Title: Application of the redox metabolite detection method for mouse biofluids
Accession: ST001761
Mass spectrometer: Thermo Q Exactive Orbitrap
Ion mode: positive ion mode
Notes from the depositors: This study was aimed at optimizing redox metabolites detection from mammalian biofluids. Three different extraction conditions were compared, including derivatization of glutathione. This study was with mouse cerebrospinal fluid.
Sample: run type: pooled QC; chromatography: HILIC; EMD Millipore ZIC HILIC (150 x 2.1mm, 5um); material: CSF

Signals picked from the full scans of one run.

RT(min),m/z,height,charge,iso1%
10.37,126.091,1.7e4,-,-
10.37,550.217,1.5e4,-,-
10.37,166.097,1.5e4,-,-
10.37,244.190,1.4e4,-,-
10.40,249.045,3.0e4,-,-
10.40,280.162,2.0e4,-,-
10.40,200.173,1.8e4,-,-
10.40,297.057,1.7e4,-,-
10.40,271.027,1.3e4,-,-
10.44,182.009,1.6e4,-,-
10.48,145.122,2.1e4,-,-
10.48,200.201,1.8e4,-,-
10.48,244.964,1.6e4,-,-
10.48,308.279,1.4e4,-,-
10.48,130.065,1.2e4,-,-
10.51,304.899,3.1e4,-,-
10.51,344.891,3.0e4,-,-
10.51,464.143,2.6e4,-,-
10.51,220.919,2.5e4,-,-
10.51,396.915,2.3e4,-,-
10.51,157.028,1.9e4,-,-
10.51,137.025,1.5e4,-,-
10.55,98.984,3.1e4,-,-
10.55,218.936,2.9e4,-,-
10.55,332.005,2.7e4,-,-
10.55,118.068,2.7e4,-,-
10.55,222.982,2.5e4,-,-
10.55,195.974,2.3e4,-,-
10.55,242.914,2.1e4,-,-
10.55,172.097,1.9e4,-,-
10.55,79.021,1.9e4,-,-
10.55,203.183,1.9e4,-,-
10.55,177.112,1.7e4,-,-
10.55,472.339,1.6e4,-,-
10.59,340.881,2.5e4,-,-
10.59,268.190,2.0e4,-,-
10.59,539.163,1.7e4,-,-
10.59,193.159,1.6e4,-,-
10.59,159.157,1.6e4,-,-
10.62,308.885,3.0e4,-,-
10.62,126.055,2.8e4,-,-
10.62,400.886,2.5e4,-,-
10.62,214.032,2.4e4,-,-
10.62,141.139,2.3e4,-,-
10.62,159.065,2.2e4,-,-
10.62,218.895,2.2e4,-,-
10.62,163.112,1.9e4,-,-
10.62,168.138,1.8e4,-,-
10.62,488.299,1.3e4,-,-
10.62,91.054,1.3e4,-,-
10.66,304.936,2.8e4,-,-
10.66,237.169,2.7e4,-,-
10.66,155.118,2.3e4,-,-
10.66,664.460,2.2e4,-,-
10.66,183.149,2.1e4,-,-
10.66,158.117,2.1e4,-,-
10.66,278.268,2.1e4,-,-
10.66,347.071,2.1e4,-,-
10.66,133.101,1.6e4,-,-
10.66,238.180,1.3e4,-,-
10.70,115.075,3.0e4,-,-
10.70,116.053,2.7e4,-,-
10.70,266.914,2.5e4,-,-
10.70,128.071,2.1e4,-,-
10.70,297.959,2.0e4,-,-
10.70,274.944,1.8e4,-,-
10.70,375.936,1.8e4,-,-
10.70,437.345,1.7e4,-,-
10.70,72.081,1.6e4,-,-
10.70,165.091,1.4e4,-,-
10.73,185.117,2.9e4,-,-
10.73,261.120,2.2e4,-,-
10.73,115.123,1.9e4,-,-
10.73,686.199,1.9e4,-,-
10.73,182.024,1.7e4,-,-
10.73,154.086,1.6e4,-,-
10.73,309.227,1.5e4,-,-
10.77,268.190,2.6e4,-,-
10.77,217.107,2.6e4,-,-
10.77,415.211,2.5e4,-,-
10.77,223.096,2.3e4,-,-
10.77,239.128,2.1e4,-,-
10.77,350.326,2.1e4,-,-
10.77,137.096,2.1e4,-,-
10.77,278.902,2.1e4,-,-
10.77,297.082,1.8e4,-,-
10.77,83.060,1.8e4,-,-
10.77,252.159,1.8e4,-,-
10.81,204.087,2.7e4,-,-
10.81,237.196,2.4e4,-,-
10.81,435.300,2.3e4,-,-
10.81,177.112,2.3e4,-,-
10.81,448.349,1.9e4,-,-
10.84,180.044,3.0e4,-,-
10.84,241.154,2.6e4,-,-
10.84,251.046,2.5e4,-,-
10.84,237.169,2.0e4,-,-
10.84,145.122,2.0e4,-,-
10.84,116.107,1.9e4,-,-
10.84,415.042,1.8e4,-,-
10.84,314.146,1.7e4,-,-
10.88,476.979,3.2e4,-,-
10.88,202.990,3.1e4,-,-
10.88,498.961,2.9e4,-,-
10.88,158.118,2.7e4,-,-
10.88,520.943,2.6e4,-,-
10.88,252.123,2.2e4,-,-
10.88,191.128,2.0e4,-,-
10.88,200.040,2.0e4,-,-
10.88,140.126,2.0e4,-,-
10.88,526.961,2.0e4,-,-
10.88,118.050,1.9e4,-,-
10.88,195.138,1.7e4,-,-
10.88,664.461,1.7e4,-,-
10.88,468.388,1.4e4,-,-
10.91,124.041,3.0e4,-,-
10.91,125.038,2.8e4,-,-
10.91,225.196,2.5e4,-,-
10.91,121.101,2.2e4,-,-
10.91,275.978,1.9e4,-,-
10.91,145.170,1.8e4,-,-
10.91,91.054,1.6e4,-,-
10.91,297.057,1.5e4,-,-
10.95,445.119,3.2e4,-,-
10.95,200.164,3.0e4,-,-
10.95,261.121,2.2e4,-,-
10.95,142.086,1.9e4,-,-
10.95,183.138,1.9e4,-,-
10.95,210.170,1.9e4,-,-
10.95,126.091,1.6e4,-,-
10.95,150.091,1.5e4,-,-
10.99,403.305,3.0e4,-,-
10.99,448.289,2.7e4,-,-
10.99,620.435,2.3e4,-,-
10.99,172.097,2.2e4,-,-
10.99,365.082,2.2e4,-,-
10.99,157.028,2.1e4,-,-
10.99,159.149,2.1e4,-,-
10.99,167.082,2.0e4,-,-
10.99,166.107,1.9e4,-,-
10.99,165.068,1.9e4,-,-
10.99,465.376,1.7e4,-,-
11.02,139.075,3.0e4,-,-
11.02,278.268,2.5e4,-,-
11.02,169.086,2.3e4,-,-
11.02,213.185,2.1e4,-,-
11.06,178.123,2.4e4,-,-
11.06,118.086,1.9e4,-,-
11.06,154.123,1.8e4,-,-
11.06,137.132,1.2e4,-,-
11.10,415.211,3.0e4,-,-
11.10,125.038,2.9e4,-,-
11.10,405.299,2.5e4,-,-
11.10,280.162,2.4e4,-,-
11.10,350.326,2.3e4,-,-
11.10,274.944,2.3e4,-,-
11.10,488.357,2.3e4,-,-
11.13,86.060,3.1e4,-,-
11.13,521.380,2.5e4,-,-
11.13,557.245,2.4e4,-,-
11.13,118.068,2.3e4,-,-
11.13,158.118,2.2e4,-,-
11.13,117.102,2.1e4,-,-
11.13,137.025,1.8e4,-,-
11.13,212.164,1.6e4,-,-
11.13,120.089,1.4e4,-,-
11.13,183.149,1.4e4,-,-
11.17,576.409,2.8e4,-,-
11.17,175.112,2.7e4,-,-
11.17,74.060,2.6e4,-,-
11.17,760.218,2.5e4,-,-
11.17,121.040,2.4e4,-,-
11.17,167.154,1.8e4,-,-
11.17,87.044,1.7e4,-,-
11.17,115.123,1.7e4,-,-
11.21,296.926,2.8e4,-,-
11.21,163.112,2.1e4,-,-
11.21,482.405,2.1e4,-,-
11.21,237.169,1.9e4,-,-
11.21,166.097,1.9e4,-,-
11.21,120.044,1.9e4,-,-
11.21,187.133,1.8e4,-,-
11.21,121.101,1.8e4,-,-
11.21,261.946,1.8e4,-,-
11.21,116.002,1.6e4,-,-
11.21,415.042,1.6e4,-,-
11.21,132.102,1.5e4,-,-
11.24,464.143,3.1e4,-,-
11.24,476.394,1.9e4,-,-
11.24,449.366,1.6e4,-,-
11.28,122.096,3.1e4,-,-
11.28,125.038,3.1e4,-,-
11.28,340.882,2.3e4,-,-
11.28,465.376,2.2e4,-,-
11.28,280.983,2.1e4,-,-
11.28,140.126,2.0e4,-,-
11.28,177.112,2.0e4,-,-
11.28,223.096,1.7e4,-,-
11.28,211.952,1.6e4,-,-
11.28,128.071,1.6e4,-,-
11.28,178.903,1.5e4,-,-
11.32,218.895,2.4e4,-,-
11.32,409.183,2.3e4,-,-
11.32,115.075,2.2e4,-,-
11.32,218.936,2.1e4,-,-
11.32,133.101,1.7e4,-,-
11.32,832.238,1.7e4,-,-
11.32,157.028,1.6e4,-,-
11.32,252.159,1.6e4,-,-
11.32,550.217,1.6e4,-,-
11.32,198.112,1.4e4,-,-
11.35,493.349,3.3e4,-,-
11.35,242.914,3.1e4,-,-
11.35,344.891,3.0e4,-,-
11.35,142.948,2.9e4,-,-
11.35,260.912,2.8e4,-,-
11.35,142.086,2.3e4,-,-
11.35,252.123,2.3e4,-,-
11.35,215.164,2.2e4,-,-
11.35,203.143,2.2e4,-,-
11.35,241.154,2.1e4,-,-
11.35,203.183,1.6e4,-,-
11.35,99.055,1.6e4,-,-
11.35,172.097,1.6e4,-,-
11.39,206.067,2.8e4,-,-
11.39,166.064,2.3e4,-,-
11.39,79.021,2.2e4,-,-
11.39,210.170,2.0e4,-,-
11.39,118.086,2.0e4,-,-
11.39,157.086,1.9e4,-,-
11.43,137.096,2.3e4,-,-
11.43,435.300,2.1e4,-,-
11.43,268.190,2.1e4,-,-
11.43,220.919,2.1e4,-,-
11.43,304.936,2.1e4,-,-
11.43,196.133,1.7e4,-,-
11.43,374.857,1.7e4,-,-
11.43,362.210,1.6e4,-,-
11.43,184.920,1.4e4,-,-
11.46,148.025,2.9e4,-,-
11.46,181.122,2.6e4,-,-
11.46,557.245,2.0e4,-,-
11.46,350.326,1.8e4,-,-
11.46,243.965,1.6e4,-,-
11.46,137.025,1.6e4,-,-
11.46,166.107,1.6e4,-,-
11.46,154.086,1.6e4,-,-
11.50,125.038,2.9e4,-,-
11.50,444.331,2.9e4,-,-
11.50,183.102,2.7e4,-,-
11.50,266.914,2.7e4,-,-
11.50,214.180,2.3e4,-,-
11.50,251.070,2.2e4,-,-
11.50,261.121,2.0e4,-,-
11.50,151.075,2.0e4,-,-
11.50,220.199,1.4e4,-,-
11.54,237.196,3.2e4,-,-
11.54,155.118,3.1e4,-,-
11.54,327.077,2.7e4,-,-
11.54,116.071,2.5e4,-,-
11.54,140.107,2.1e4,-,-
11.54,120.089,2.0e4,-,-
11.54,136.076,1.9e4,-,-
11.54,167.081,1.7e4,-,-
11.54,289.273,1.6e4,-,-
11.54,111.055,1.6e4,-,-
11.57,138.091,3.1e4,-,-
11.57,200.172,2.1e4,-,-
11.57,179.128,1.9e4,-,-
11.57,178.123,1.9e4,-,-
11.57,212.164,1.7e4,-,-
11.57,244.190,1.7e4,-,-
11.57,178.903,1.7e4,-,-
11.61,215.973,2.5e4,-,-
11.61,121.101,2.3e4,-,-
11.61,539.163,2.1e4,-,-
11.61,241.154,1.9e4,-,-
11.61,275.164,1.8e4,-,-
11.61,116.107,1.5e4,-,-
11.64,232.984,3.3e4,-,-
11.64,169.133,3.0e4,-,-
11.64,332.005,2.8e4,-,-
11.64,211.169,2.7e4,-,-
11.64,396.915,2.6e4,-,-
11.64,521.380,2.5e4,-,-
11.64,214.939,2.3e4,-,-
11.64,296.887,2.2e4,-,-
11.64,278.268,2.1e4,-,-
11.64,252.159,1.9e4,-,-
11.64,224.185,1.8e4,-,-
11.64,332.999,1.8e4,-,-
11.64,197.017,1.7e4,-,-
11.64,465.376,1.5e4,-,-
11.64,134.966,1.5e4,-,-
11.64,144.102,1.2e4,-,-
11.64,164.107,1.1e4,-,-
11.64,257.967,9.8e3,-,-
11.68,186.149,2.6e4,-,-
11.68,183.101,2.4e4,-,-
11.68,191.958,2.3e4,-,-
11.68,759.220,2.3e4,-,-
11.68,163.112,2.3e4,-,-
11.68,159.065,2.2e4,-,-
11.68,129.091,2.1e4,-,-
11.68,128.071,1.9e4,-,-
11.72,125.038,2.7e4,-,-
11.72,237.169,2.6e4,-,-
11.72,190.050,2.2e4,-,-
11.72,350.326,2.1e4,-,-
11.72,137.096,2.0e4,-,-
11.72,145.170,1.8e4,-,-
11.72,210.170,1.8e4,-,-
11.72,278.902,1.7e4,-,-
11.72,167.143,1.7e4,-,-
11.75,438.378,3.3e4,-,-
11.75,620.435,3.1e4,-,-
11.75,120.044,2.9e4,-,-
11.75,312.167,2.5e4,-,-
11.75,166.064,2.4e4,-,-
11.75,145.122,1.9e4,-,-
11.75,159.157,1.5e4,-,-
11.75,118.086,1.5e4,-,-
11.79,308.885,3.0e4,-,-
11.79,619.165,2.7e4,-,-
11.79,322.294,2.3e4,-,-
11.79,240.142,2.3e4,-,-
11.79,203.183,2.2e4,-,-
11.79,157.086,2.1e4,-,-
11.79,239.127,1.8e4,-,-
11.79,191.128,1.7e4,-,-
11.79,197.117,1.4e4,-,-
11.83,218.974,3.3e4,-,-
11.83,613.157,3.1e4,-,-
11.83,224.979,3.1e4,-,-
11.83,115.075,2.3e4,-,-
11.83,244.023,2.1e4,-,-
11.83,121.101,1.9e4,-,-
11.83,760.218,1.9e4,-,-
11.83,157.028,1.8e4,-,-
11.83,124.097,1.5e4,-,-
11.86,238.888,3.2e4,-,-
11.86,262.887,2.8e4,-,-
11.86,138.055,2.7e4,-,-
11.86,260.001,2.6e4,-,-
11.86,180.894,2.6e4,-,-
11.86,488.357,2.4e4,-,-
11.86,247.226,2.1e4,-,-
11.90,198.896,2.7e4,-,-
11.90,241.154,2.6e4,-,-
11.90,435.299,2.3e4,-,-
11.90,492.404,2.1e4,-,-
11.90,121.040,1.9e4,-,-
11.90,448.349,1.7e4,-,-
11.90,261.121,1.5e4,-,-
11.90,171.959,1.5e4,-,-
11.90,284.868,1.5e4,-,-
11.90,185.092,1.3e4,-,-
11.94,175.112,3.0e4,-,-
11.94,223.945,2.4e4,-,-
11.94,304.859,2.3e4,-,-
11.94,172.097,2.3e4,-,-
11.94,180.087,2.3e4,-,-
11.94,137.025,1.9e4,-,-
11.94,304.936,1.9e4,-,-
11.94,222.911,1.9e4,-,-
11.94,181.159,1.7e4,-,-
11.94,154.086,1.6e4,-,-
11.94,193.159,1.6e4,-,-
11.94,194.154,1.6e4,-,-
11.94,166.097,1.5e4,-,-
11.94,526.430,1.2e4,-,-
11.97,182.023,1.6e4,-,-
11.97,120.023,1.3e4,-,-
12.01,189.148,2.8e4,-,-
12.01,213.148,2.1e4,-,-
12.01,422.337,1.9e4,-,-
12.01,664.460,1.7e4,-,-
12.01,366.873,1.2e4,-,-
12.05,193.122,2.7e4,-,-
12.05,144.065,2.3e4,-,-
12.05,244.190,1.8e4,-,-
12.05,251.046,1.7e4,-,-
12.05,116.002,1.5e4,-,-
12.05,91.054,1.5e4,-,-
12.08,125.038,3.1e4,-,-
12.08,136.062,2.7e4,-,-
12.08,148.025,2.2e4,-,-
12.08,200.172,2.1e4,-,-
12.08,167.081,1.9e4,-,-
12.08,311.944,1.8e4,-,-
12.08,550.216,1.7e4,-,-
12.08,302.868,1.5e4,-,-
12.12,155.118,2.3e4,-,-
12.12,163.112,2.0e4,-,-
12.12,156.102,1.9e4,-,-
12.12,157.028,1.8e4,-,-
12.12,326.146,1.7e4,-,-
12.12,283.957,1.7e4,-,-
12.12,212.164,1.7e4,-,-
12.12,465.376,1.6e4,-,-
